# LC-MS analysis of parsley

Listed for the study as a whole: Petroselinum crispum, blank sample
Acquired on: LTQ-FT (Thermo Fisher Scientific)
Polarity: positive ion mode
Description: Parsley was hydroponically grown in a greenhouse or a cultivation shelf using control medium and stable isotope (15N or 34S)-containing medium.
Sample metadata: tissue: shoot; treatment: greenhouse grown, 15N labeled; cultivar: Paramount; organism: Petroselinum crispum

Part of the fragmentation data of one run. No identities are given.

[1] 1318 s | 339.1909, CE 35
    130.9713:8
    133.0641:41
    177.1055:16
    188.9639:16
    207.0419:100
    235.1590:7
    293.0321:98
    302.9221:8
    310.7925:7
    321.1059:58

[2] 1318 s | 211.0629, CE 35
    86.9357:2
    104.9691:11
    120.8575:4
    122.9541:4
    138.9032:6
    147.0310:3
    164.9946:1
    192.9907:100
    193.9370:2

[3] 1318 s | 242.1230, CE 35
    109.0135:8
    183.0842:86
    196.1029:23
    196.9796:21
    201.0462:29
    205.9602:10
    214.2378:17
    224.1077:100
    225.1092:18
    233.2047:13

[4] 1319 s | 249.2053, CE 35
    100.9309:6
    114.8755:32
    116.9588:16
    123.0108:8
    135.0780:4
    172.9354:100
    174.8951:8
    203.1151:7
    205.1346:4
    231.0683:47

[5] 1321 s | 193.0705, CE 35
    86.9813:3
    120.8841:6
    128.9395:7
    133.0121:3
    137.0332:4
    146.9275:100
    156.9241:39
    163.0578:9
    164.8850:23
    174.9370:48

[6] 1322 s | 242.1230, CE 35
    183.0451:100
    195.8971:16
    197.1165:23
    200.1526:12
    200.9941:62
    207.1713:12
    212.0591:20
    214.1109:13
    224.0573:81
    224.9362:49

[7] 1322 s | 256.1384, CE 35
    130.0776:12
    170.8709:2
    184.9243:4
    200.0696:2
    210.0588:4
    211.1659:4
    212.1391:3
    227.8693:2
    238.2632:46
    239.0578:100

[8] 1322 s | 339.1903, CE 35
    131.0145:11
    132.9587:30
    177.0573:26
    189.1798:24
    207.1276:100
    292.9453:68
    294.9930:8
    303.0520:13
    311.1896:10
    321.0951:45

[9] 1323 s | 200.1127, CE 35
    97.0476:13
    102.0496:13
    144.1706:12
    154.0753:12
    156.1071:16
    158.9630:100
    171.8983:12
    182.0299:61
    182.9969:36
    191.0604:41

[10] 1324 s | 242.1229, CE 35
    154.1417:6
    181.9190:9
    183.0605:81
    196.1337:33
    197.9883:8
    207.0550:10
    214.0277:10
    224.1543:100
    225.1172:17
    233.1773:10

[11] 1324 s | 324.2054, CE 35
    212.1532:3
    268.1139:100
    279.1796:1
    305.9130:1

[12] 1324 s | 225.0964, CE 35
    87.0662:4
    119.0015:7
    120.9256:4
    136.8660:2
    160.8934:4
    178.9875:3
    189.0308:3
    196.9807:2
    206.9893:100
    209.1035:4

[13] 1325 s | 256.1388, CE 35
    130.0041:13
    196.1655:3
    211.1931:17
    213.9073:4
    215.1891:3
    220.1691:7
    220.9847:4
    228.1210:7
    238.0026:37
    238.9712:100

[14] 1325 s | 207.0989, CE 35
    88.9954:6
    128.9453:6
    132.9806:22
    145.0376:10
    147.0232:5
    151.0547:36
    160.9910:7
    171.0589:4
    179.1632:5
    189.0016:100

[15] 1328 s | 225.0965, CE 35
    86.9296:4
    119.0376:7
    120.8677:5
    136.8393:2
    139.0407:2
    160.8589:3
    179.0600:3
    189.0061:3
    207.0072:100
    209.0984:4

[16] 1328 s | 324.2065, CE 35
    212.0492:3
    268.1785:100
    306.0678:1

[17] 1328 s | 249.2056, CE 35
    100.9279:6
    117.0253:11
    122.9064:4
    172.9395:100
    174.9695:7
    189.0153:4
    193.2126:5
    203.1155:10
    221.1208:4
    231.1410:34

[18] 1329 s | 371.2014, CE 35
    133.1186:100
    177.0554:14
    220.9513:12
    240.8458:7
    280.9207:12
    283.2781:7
    309.2511:8
    327.2917:12
    353.2758:36
    354.7214:19

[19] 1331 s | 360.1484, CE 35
    258.3035:7
    276.8989:8
    288.9384:25
    306.7258:21
    313.2813:20
    314.1136:12
    315.7856:23
    324.7581:85
    341.3318:100
    343.3037:14

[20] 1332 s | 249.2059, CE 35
    100.9755:6
    116.9028:15
    123.0044:5
    135.0924:5
    173.1111:100
    174.9054:11
    189.0422:5
    203.0894:9
    221.1870:8
    231.0701:43

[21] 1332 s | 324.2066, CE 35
    212.0820:3
    268.1305:100
    278.9355:1
    306.0132:1

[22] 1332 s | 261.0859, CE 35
    84.8670:1
    131.0171:100
    146.9402:2
    171.0054:2
    215.1561:5
    218.8867:1
    220.0257:4
    231.0964:1
    233.0550:3
    243.1462:11

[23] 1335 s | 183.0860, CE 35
    68.9180:2
    99.0456:2
    111.0241:2
    129.0057:6
    137.0299:11
    141.8243:5
    147.0140:35
    164.9685:100

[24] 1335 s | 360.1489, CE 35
    181.1676:5
    198.0226:11
    288.7229:19
    313.9120:14
    316.1565:6
    324.2741:16
    324.9229:88
    341.3329:76
    342.0854:70
    342.7749:100

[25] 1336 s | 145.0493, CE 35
    84.8861:2
    98.9936:27
    126.8858:100

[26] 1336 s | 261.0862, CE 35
    84.9076:2
    130.9625:100
    147.0444:2
    171.0878:2
    181.0031:1
    215.0702:5
    220.0023:2
    233.1080:1
    243.0466:11

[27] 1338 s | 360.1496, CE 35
    198.0393:28
    288.8256:23
    296.7795:9
    306.9571:23
    314.0112:16
    316.0465:11
    324.9124:76
    342.2562:23
    342.8984:100
    346.6696:9

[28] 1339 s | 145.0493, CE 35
    84.9024:2
    98.9246:27
    126.9503:100

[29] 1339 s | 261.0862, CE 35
    84.9967:1
    130.9432:100
    146.9441:2
    171.0870:4
    181.0420:1
    215.0368:4
    219.9475:2
    225.0417:1
    233.1091:2
    243.1143:12

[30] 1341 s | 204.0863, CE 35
    113.9833:54
    125.9225:51
    137.9397:21
    143.9876:31
    144.9463:65
    155.9288:26
    163.0005:66
    168.0342:100
    185.9799:73
    187.0128:38

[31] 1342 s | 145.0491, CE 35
    85.0288:2
    98.9576:27
    126.9169:100

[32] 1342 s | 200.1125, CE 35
    94.9356:17
    106.9631:12
    152.0869:15
    154.1014:14
    156.0399:11
    159.0117:100
    164.2054:19
    172.0471:37
    182.0501:80
    183.0694:82

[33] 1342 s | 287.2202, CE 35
    125.0059:100
    154.8610:11
    174.9787:22
    203.0863:59
    224.9742:38
    241.1081:43
    242.1047:13
    246.1416:11
    259.1992:13
    269.2499:78

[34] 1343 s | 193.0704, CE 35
    128.9655:9
    133.1441:3
    135.0066:3
    146.8918:100
    149.0183:3
    151.0529:3
    156.9339:42
    163.1161:6
    164.9508:17
    174.9635:46

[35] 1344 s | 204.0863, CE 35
    114.0071:56
    126.0210:40
    137.9951:24
    144.0466:32
    145.0217:71
    155.9343:20
    162.9678:53
    168.0589:100
    185.9755:77
    187.0627:34

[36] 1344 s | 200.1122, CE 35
    98.0506:13
    102.0210:13
    110.9836:19
    154.1095:11
    158.8578:68
    164.2110:14
    170.1310:12
    172.0930:24
    182.0424:100
    182.9740:84

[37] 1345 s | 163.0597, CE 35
    86.9684:16
    103.0188:17
    104.9093:55
    107.0255:9
    116.9922:40
    120.9915:38
    127.0434:13
    130.9768:5
    134.8694:12
    144.9996:100

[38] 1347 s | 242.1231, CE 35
    182.9061:100
    196.0282:17
    197.1572:18
    201.1077:14
    206.9032:14
    211.8814:28
    214.0711:26
    218.7474:11
    224.1030:81
    225.1443:14

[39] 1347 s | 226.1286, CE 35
    120.0059:2
    163.0464:10
    180.1258:3
    181.0967:1
    184.8939:1
    208.1642:40
    208.8756:100
    209.8748:2

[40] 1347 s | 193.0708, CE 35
    128.8667:9
    135.0413:4
    137.0482:4
    146.8540:100
    149.0105:6
    150.9893:5
    156.9494:46
    163.0616:11
    165.0808:23
    175.0656:65

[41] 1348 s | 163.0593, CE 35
    86.9464:17
    89.0254:5
    102.9437:13
    105.0173:52
    107.0733:14
    116.9062:33
    120.9146:35
    126.9567:16
    134.9008:12
    144.9793:100

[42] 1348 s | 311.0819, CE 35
    144.8710:3
    163.0161:23
    167.1354:3
    170.9964:9
    180.9631:100
    189.0309:12
    235.0713:19
    265.1099:3
    283.1468:3
    293.0754:22

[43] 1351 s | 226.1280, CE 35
    162.9031:11
    180.0513:2
    184.9368:2
    208.1184:23
    208.8390:100

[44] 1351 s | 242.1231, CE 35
    84.9153:9
    158.1219:14
    182.8980:100
    196.0836:25
    201.0313:28
    211.9510:28
    213.9380:8
    223.9894:94
    225.0520:18
    233.1476:12

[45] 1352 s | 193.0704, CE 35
    128.9927:5
    135.0224:5
    136.9881:5
    146.9063:100
    149.1222:6
    151.0137:5
    156.8319:38
    163.0177:10
    164.8692:22
    175.1115:53

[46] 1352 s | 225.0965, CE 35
    86.9659:4
    119.0355:6
    120.8985:4
    138.8875:2
    161.0047:4
    165.0833:2
    179.0612:3
    189.0943:3
    206.9850:100
    209.0498:7

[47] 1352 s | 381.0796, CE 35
    201.0044:14
    247.1987:9
    249.0641:25
    291.1904:11
    321.9134:8
    335.0984:9
    337.0107:21
    362.2864:11
    363.0956:100
    365.1381:8

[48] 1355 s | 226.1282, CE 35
    162.9781:10
    180.0586:2
    208.9780:100

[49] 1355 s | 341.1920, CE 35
    132.9829:100
    162.8384:7
    191.1725:7
    202.9857:7
    208.0335:6
    214.0553:9
    237.0324:29
    295.1648:13
    298.0897:7
    323.2466:53

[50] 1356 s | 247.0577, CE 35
    119.0209:4
    121.0132:4
    158.9944:9
    173.1049:4
    187.0414:10
    201.0815:13
    204.9547:10
    219.1227:8
    229.1113:100
    232.0966:16

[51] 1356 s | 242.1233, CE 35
    95.0063:4
    163.0279:12
    182.9901:100
    196.0089:17
    198.1486:6
    200.9220:31
    206.9221:7
    210.1235:5
    224.1940:33
    224.9883:46

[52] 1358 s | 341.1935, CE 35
    133.0009:100
    163.1204:10
    236.1428:43
    237.1371:27
    283.1500:14
    295.2057:12
    296.9430:8
    312.7769:11
    317.3915:13
    323.1533:68

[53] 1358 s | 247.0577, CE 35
    119.0948:12
    120.9412:8
    157.0689:10
    159.0127:15
    168.9751:11
    186.9825:17
    201.0632:29
    219.1358:19
    229.2069:100
    232.1275:23

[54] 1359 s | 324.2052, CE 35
    212.0782:3
    220.0406:1
    268.2046:100

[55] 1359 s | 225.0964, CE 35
    87.0002:4
    118.9869:6
    120.9714:4
    160.9628:4
    165.0046:2
    179.0457:3
    188.9336:2
    197.1649:3
    206.9816:100
    209.0123:7

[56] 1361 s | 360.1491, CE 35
    161.8965:8
    179.0788:33
    179.9751:59
    197.1057:31
    198.1212:48
    243.9061:9
    257.8996:13
    314.1474:12
    324.7600:88
    342.6631:100

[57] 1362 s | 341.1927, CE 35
    133.0514:100
    175.0362:6
    237.1634:26
    281.3298:8
    283.2553:8
    295.0857:16
    296.2318:7
    313.1805:7
    323.0103:58
    325.1062:6

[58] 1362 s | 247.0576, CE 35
    152.9825:6
    157.1090:7
    170.8674:7
    187.0281:14
    201.0164:25
    204.8899:17
    211.1853:7
    218.9057:17
    229.1151:100
    232.0373:29

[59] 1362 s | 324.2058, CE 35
    212.0791:3
    220.1095:1
    268.1584:100
    278.9590:1

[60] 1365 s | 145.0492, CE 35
    84.8723:2
    98.8909:27
    126.9160:100

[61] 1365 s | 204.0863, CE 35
    114.0246:51
    125.9494:37
    137.9525:23
    143.9647:23
    144.9901:84
    156.0772:32
    162.9960:52
    168.0571:100
    186.0065:67
    187.0577:24

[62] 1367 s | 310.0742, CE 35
    130.9307:92
    179.9980:13
    180.9730:8
    244.9785:38
    263.0016:6
    264.0815:6
    272.0086:37
    278.1016:46
    292.1129:7
    301.0614:100

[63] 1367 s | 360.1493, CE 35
    117.9157:13
    133.0905:10
    149.0378:18
    179.0091:57
    180.0215:97
    197.0739:100
    198.0801:68
    288.7186:13
    313.8180:11
    324.9549:85

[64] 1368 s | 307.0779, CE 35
    144.9951:12
    175.1304:7
    200.9150:11
    208.9596:13
    219.0190:13
    252.9898:10
    261.0208:79
    270.9338:14
    289.2032:100
    290.1899:6

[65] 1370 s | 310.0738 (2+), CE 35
    130.9661:100
    180.0698:13
    244.9225:40
    271.9845:31
    278.0158:53
    301.0208:97
    358.2210:18
    359.0887:94
    413.1564:13
    489.0964:60

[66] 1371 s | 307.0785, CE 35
    145.0375:7
    163.0166:6
    208.7747:11
    261.0045:60
    262.9990:7
    265.8649:51
    271.0339:11
    277.1989:9
    288.1532:7
    289.1116:100

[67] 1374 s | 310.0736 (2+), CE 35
    130.9207:93
    244.9443:38
    271.9447:41
    277.9432:50
    300.9974:100
    358.1214:16
    359.1134:97
    488.0960:14
    489.0874:61
    543.1966:15

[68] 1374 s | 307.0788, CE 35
    144.9345:10
    162.9493:5
    174.8962:8
    201.0679:8
    219.0227:8
    229.1517:6
    252.9686:12
    260.9546:65
    271.1962:9
    289.2063:100

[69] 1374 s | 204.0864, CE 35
    113.9570:41
    125.9405:49
    137.9252:22
    143.9793:30
    144.9844:65
    155.9899:35
    162.9602:58
    168.0074:100
    186.0659:71
    186.9487:28

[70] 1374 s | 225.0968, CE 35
    86.9364:4
    119.0085:6
    120.9242:4
    160.9763:3
    165.0055:3
    179.0853:4
    188.9968:4
    197.0508:4
    206.9680:100
    209.0643:10

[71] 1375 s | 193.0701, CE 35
    119.0842:3
    128.9864:7
    139.0470:6
    146.9523:100
    149.1266:6
    156.8934:40
    160.8250:3
    163.0425:14
    165.0755:20
    175.0371:52

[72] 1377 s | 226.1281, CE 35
    162.9859:8
    179.9707:2
    208.2261:27
    208.8738:100

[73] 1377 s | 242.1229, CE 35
    85.0151:9
    172.0451:8
    183.0520:100
    196.0302:20
    197.1019:15
    201.0234:13
    205.9284:13
    224.1657:77
    225.0793:24
    232.9845:29

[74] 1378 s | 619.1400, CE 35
    359.0803:66
    360.1189:1
    413.0339:3
    471.1152:4
    489.1467:100
    543.2122:2
    601.2664:19

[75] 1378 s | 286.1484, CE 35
    106.9083:17
    122.9970:23
    147.0296:24
    154.0725:17
    197.1691:29
    225.0761:20
    241.0842:14
    267.2553:19
    269.2458:100
    271.2047:17

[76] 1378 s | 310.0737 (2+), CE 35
    130.9293:52
    163.0315:28
    180.9809:100
    235.0339:15
    245.2480:20
    272.2992:19
    278.3509:23
    301.3224:45
    359.0564:37
    489.0973:27

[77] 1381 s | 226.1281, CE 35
    119.9904:10
    162.9466:100
    180.0292:19
    181.0255:9
    181.8708:3
    184.8706:8
    190.7746:3
    198.1641:3
    204.9898:3
    210.0432:11

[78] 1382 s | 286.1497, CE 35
    106.9917:20
    147.0134:4
    154.0362:4
    154.8538:5
    211.2269:5
    240.2849:5
    243.2204:4
    268.1765:39
    268.9839:100
    271.0190:17

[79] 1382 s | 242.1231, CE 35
    130.0833:10
    136.1172:11
    182.9603:100
    196.9976:12
    201.0175:16
    206.0833:12
    213.9978:27
    224.1032:82
    225.1337:37
    232.7617:12

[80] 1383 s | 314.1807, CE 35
    106.9312:61
    134.8556:18
    183.9973:7
    209.8933:9
    269.1478:42
    271.0729:17
    278.8522:40
    286.3032:29
    296.3312:100
    297.0499:26

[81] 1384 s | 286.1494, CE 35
    106.9619:75
    124.0482:44
    154.0138:49
    197.1505:44
    222.9759:61
    243.1203:89
    244.1768:100
    257.1816:50
    258.2398:45
    270.8678:97

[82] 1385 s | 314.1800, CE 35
    106.9851:64
    134.8325:16
    184.1046:9
    268.9140:92
    271.1656:11
    279.1261:34
    286.3466:22
    296.2164:100
    297.0775:31
    300.1437:9

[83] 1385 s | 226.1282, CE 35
    119.9093:1
    162.1561:2
    163.0017:10
    180.0657:3
    181.0621:3
    184.9750:3
    208.9545:100
    210.0374:2

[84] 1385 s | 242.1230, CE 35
    144.1198:9
    172.1678:13
    179.9758:11
    183.0217:90
    196.1665:20
    200.9971:31
    206.9120:7
    221.8989:12
    224.1029:100
    225.0132:19

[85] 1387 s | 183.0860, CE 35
    68.9821:3
    99.0215:2
    111.0319:3
    129.1109:8
    137.0011:7
    142.0149:7
    146.9919:45
    164.9498:100

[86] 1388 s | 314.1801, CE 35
    107.0391:77
    135.1084:16
    184.2028:5
    268.7581:87
    271.0977:18
    278.8511:46
    295.3415:15
    296.2584:100
    297.1761:24
    300.1553:10

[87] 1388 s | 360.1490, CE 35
    131.9391:6
    179.2159:14
    180.1525:23
    198.1339:34
    289.0144:8
    324.6728:100
    341.3584:73
    342.2469:23
    342.9976:65
    350.7181:4

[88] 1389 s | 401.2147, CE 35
    123.0592:1
    133.0606:100
    239.2244:3
    268.8016:8
    354.9346:1
    383.2385:4
    384.9756:2

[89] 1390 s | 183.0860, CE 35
    68.9656:3
    98.9717:2
    111.0184:2
    128.9792:7
    136.9458:6
    141.9293:7
    146.9721:45
    164.9653:100

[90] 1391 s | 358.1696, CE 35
    179.0256:43
    179.9808:44
    197.1199:53
    198.1600:54
    306.9568:18
    324.3325:20
    324.9346:100
    341.4035:92
    342.3486:86
    343.1177:54

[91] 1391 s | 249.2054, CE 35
    100.8829:7
    115.0076:33
    116.9504:15
    151.0867:5
    173.0767:100
    174.9315:11
    193.0675:6
    203.0153:8
    220.9989:5
    231.0214:50

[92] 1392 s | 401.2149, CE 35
    133.0128:100
    202.9537:2
    221.0674:3
    239.1736:2
    269.1746:6
    340.9163:2
    355.0894:3
    383.0445:4
    385.0261:1

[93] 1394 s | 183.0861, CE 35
    68.9178:3
    99.0356:2
    110.9540:2
    129.0198:8
    137.0496:6
    141.8930:8
    146.9767:44
    164.9709:100

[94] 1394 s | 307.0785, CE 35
    145.0764:17
    175.0579:34
    176.9610:5
    235.1783:6
    244.9346:6
    253.0794:9
    259.1654:4
    261.0009:14
    263.0025:6
    289.0347:100

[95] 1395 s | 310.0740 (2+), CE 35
    131.0134:100
    244.9077:32
    272.0080:34
    277.9460:40
    300.9913:88
    358.0883:15
    359.0486:83
    413.1753:13
    489.1814:55
    542.9487:16

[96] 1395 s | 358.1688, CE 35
    150.0548:22
    151.1809:10
    179.0429:40
    180.0203:49
    196.9827:76
    198.1479:78
    324.3993:37
    325.0483:39
    341.4065:61
    342.7054:100

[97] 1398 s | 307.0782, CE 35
    144.9895:13
    174.9843:36
    211.1672:5
    235.2727:6
    261.0974:20
    263.2287:7
    270.9750:8
    278.9838:13
    288.3411:10
    289.1446:100

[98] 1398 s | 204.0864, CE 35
    59.9297:91
    113.8990:64
    125.9321:59
    143.9242:23
    145.0444:75
    155.9292:28
    162.8940:100
    167.9921:96
    186.0229:71
    187.0694:45

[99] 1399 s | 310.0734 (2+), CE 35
    131.0452:88
    244.9206:31
    271.9686:33
    278.0445:47
    300.9509:100
    358.1474:18
    359.0783:83
    488.1964:15
    489.1736:50
    543.2446:14

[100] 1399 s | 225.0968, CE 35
    86.8625:4
    118.9922:5
    120.9388:5
    146.9993:3
    160.8919:4
    178.9645:7
    189.0358:5
    197.0861:6
    206.9827:100
    209.0319:11

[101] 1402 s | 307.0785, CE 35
    145.0598:17
    175.0439:21
    205.0308:7
    242.7308:7
    257.1504:9
    261.0692:28
    271.1499:14
    275.0027:11
    279.2319:7
    289.1639:100

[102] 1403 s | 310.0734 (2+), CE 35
    130.8985:100
    179.9906:19
    245.0496:33
    272.0097:38
    278.0729:59
    301.0202:96
    358.1993:19
    359.2179:94
    488.2856:22
    489.2683:62

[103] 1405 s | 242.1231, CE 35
    129.0298:13
    171.0617:13
    182.9787:100
    195.9741:22
    197.1427:28
    200.8360:42
    213.8488:25
    224.0616:92
    225.0971:43
    232.7621:23

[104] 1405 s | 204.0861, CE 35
    59.9280:78
    114.0005:54
    125.9353:47
    144.1739:30
    145.0347:58
    156.0443:23
    163.0298:54
    168.0950:100
    185.9829:58
    187.0139:28

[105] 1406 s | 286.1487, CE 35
    106.9784:10
    124.1196:5
    147.1871:8
    214.0604:5
    239.1063:5
    243.1826:12
    244.3015:8
    268.2533:75
    269.0164:100
    270.9340:8

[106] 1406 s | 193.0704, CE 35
    128.9128:8
    132.9602:5
    136.9710:4
    146.9584:100
    149.0525:7
    151.0270:7
    156.9507:52
    163.0545:10
    164.9372:28
    175.0021:64

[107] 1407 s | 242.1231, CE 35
    119.0082:6
    182.9572:100
    196.1427:15
    197.1439:18
    201.0519:32
    207.2145:9
    214.1709:11
    222.8404:12
    224.0556:84
    225.0911:23

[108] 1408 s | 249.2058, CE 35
    100.9585:4
    114.9110:32
    116.9431:10
    151.1044:7
    173.0054:100
    174.9720:7
    203.0848:8
    205.1100:3
    213.0366:5
    231.0051:37

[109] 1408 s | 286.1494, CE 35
    122.9756:13
    124.0432:20
    169.9961:14
    225.2268:16
    244.9712:16
    250.0827:13
    258.1340:34
    267.1767:13
    269.2075:100
    271.0682:73

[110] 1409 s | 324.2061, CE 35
    212.0571:3
    268.1745:100
    279.0704:1

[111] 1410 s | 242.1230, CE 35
    154.0029:13
    182.1896:18
    182.9934:86
    195.8735:17
    196.9483:17
    200.9589:41
    214.0791:17
    224.0484:100
    224.9555:52
    233.2427:16

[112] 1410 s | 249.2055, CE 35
    100.9678:8
    114.9361:36
    117.0382:14
    150.9165:7
    172.9628:100
    175.0525:10
    189.0267:3
    203.0177:9
    221.2480:3
    230.9822:38

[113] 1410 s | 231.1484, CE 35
    70.9686:16
    115.0226:3
    125.0171:7
    127.0168:3
    142.9899:100
    147.1036:1
    170.9299:13
    189.9065:3
    203.1585:3
    213.0276:17

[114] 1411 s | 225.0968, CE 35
    119.0164:4
    120.9182:3
    160.8639:4
    165.0295:5
    179.0407:9
    183.8881:6
    189.0691:5
    197.0626:10
    207.0170:100
    209.0086:11

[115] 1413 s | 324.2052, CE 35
    212.1523:3
    268.1503:100
    278.9988:2
    306.0583:1

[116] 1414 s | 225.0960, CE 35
    86.9009:4
    118.9969:6
    160.9514:4
    164.9931:5
    179.0455:8
    183.9411:4
    197.0526:14
    207.0554:100
    208.0933:4
    209.0224:9

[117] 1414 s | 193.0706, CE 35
    128.9884:9
    135.0592:4
    136.9716:4
    146.9220:100
    148.9190:4
    151.0399:5
    156.9945:39
    163.0915:7
    164.8161:25
    174.9122:51

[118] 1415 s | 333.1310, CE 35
    109.0526:2
    136.9641:2
    152.9975:6
    171.0307:9
    291.9628:1
    315.0964:100
